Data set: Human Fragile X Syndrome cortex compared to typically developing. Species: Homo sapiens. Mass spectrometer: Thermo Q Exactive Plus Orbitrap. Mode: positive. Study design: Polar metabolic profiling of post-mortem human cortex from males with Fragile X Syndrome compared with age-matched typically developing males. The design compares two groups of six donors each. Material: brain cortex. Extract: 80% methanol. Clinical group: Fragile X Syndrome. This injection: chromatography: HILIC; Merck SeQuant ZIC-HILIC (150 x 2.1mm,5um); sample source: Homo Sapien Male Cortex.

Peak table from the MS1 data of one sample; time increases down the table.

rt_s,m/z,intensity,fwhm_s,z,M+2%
379,106.087,3.9e4,9,-,-
380,160.061,5.4e5,20,-,-
380,170.970,1.4e5,17,-,-
380,120.066,9.2e4,33,-,-
380,400.244,5.2e4,12,-,-
382,157.061,5.1e5,17,-,-
382,227.114,4.6e5,38,-,-
382,194.118,4.5e5,82,-,-
382,148.097,2.9e5,25,-,-
382,111.056,1.1e5,25,-,-
382,295.129,9.0e4,33,-,-
382,113.060,7.1e4,41,-,-
382,223.119,5.8e4,13,-,-
382,274.092,4.7e4,7,-,-
382,292.127,3.7e4,10,-,-
383,191.103,3.9e5,29,-,-
383,70.066,2.9e5,35,-,-
383,168.066,2.1e5,38,-,-
383,217.068,6.4e4,14,-,-
383,248.095,5.7e4,13,-,-
383,209.090,5.4e4,12,-,-
383,318.166,5.1e4,7,-,-
383,215.223,3.9e4,10,-,-
385,288.203,5.7e5,28,1,-
385,176.092,2.3e5,32,-,-
385,205.090,1.5e5,30,-,-
385,214.099,1.4e5,59,-,-
385,193.095,1.1e5,55,-,-
385,217.155,8.6e4,46,-,-
385,244.129,7.6e4,32,-,-
385,245.077,6.3e4,17,-,-
385,74.024,5.6e4,13,-,-
385,185.184,4.7e4,22,-,-
385,187.116,4.0e4,20,-,-
386,141.139,4.7e5,176,-,-
386,314.171,2.3e5,30,-,-
386,100.022,2.0e5,30,-,-
386,478.197,1.5e5,28,-,-
386,311.179,1.4e5,35,-,-
386,72.078,1.0e5,16,-,-
386,172.170,9.0e4,117,-,-
386,193.134,7.7e4,53,-,-
386,500.178,7.5e4,30,-,-
386,308.091,6.1e4,26,-,-
386,274.140,5.8e4,17,-,-
388,160.097,5.7e5,22,-,-
388,216.030,5.1e5,26,-,-
388,126.055,4.1e5,29,-,-
388,218.122,2.8e5,27,-,-
388,131.118,1.1e5,55,-,-
388,148.043,9.5e4,30,-,-
388,118.094,7.5e4,16,-,-
388,147.065,7.4e4,28,-,-
388,252.048,7.3e4,51,-,-
388,170.085,6.2e4,12,-,-
388,296.124,5.7e4,22,-,-
388,182.048,4.7e4,12,-,-
389,267.059,6.1e5,17,1,-
389,260.197,3.6e5,25,-,-
389,260.053,3.6e5,27,-,-
389,72.083,2.8e5,6,-,-
389,238.012,1.1e5,23,-,-
389,192.074,9.7e4,17,-,-
389,118.095,8.7e4,16,-,-
389,72.086,7.0e4,10,-,-
389,122.027,6.6e4,19,-,-
389,283.033,6.3e4,10,-,-
389,465.169,5.5e4,19,-,-
389,147.030,4.9e4,13,-,-
389,188.038,4.1e4,13,-,-
391,120.091,2.1e5,12,-,-
391,356.218,7.9e4,16,-,-
391,118.099,7.5e4,14,-,-
391,690.432,6.9e4,14,-,-
391,277.199,5.9e4,25,-,-
391,357.177,5.5e4,19,-,-
391,228.117,5.3e4,32,-,-
392,130.086,4.6e5,22,-,-
392,118.091,3.1e5,19,-,-
392,213.084,1.3e5,29,-,-
392,222.108,1.0e5,22,-,-
392,105.074,8.3e4,51,-,-
392,203.103,7.2e4,33,-,-
392,196.064,6.7e4,14,-,-
392,216.123,6.5e4,17,-,-
392,156.102,6.1e4,42,-,-
393,144.982,5.2e5,6,-,-
393,257.124,4.6e5,26,-,-
393,205.101,3.5e5,23,-,-
393,257.074,2.9e5,17,-,-
393,851.063,1.5e5,17,3,-
393,290.184,1.5e5,32,-,-
393,238.074,1.3e5,22,-,-
393,174.039,1.2e5,19,-,-
393,73.078,1.2e5,16,-,-
393,384.187,1.0e5,20,-,-
393,786.163,8.0e4,26,-,-
393,488.394,7.3e4,22,-,-
393,175.131,6.0e4,39,-,-
395,162.050,4.3e5,19,-,-
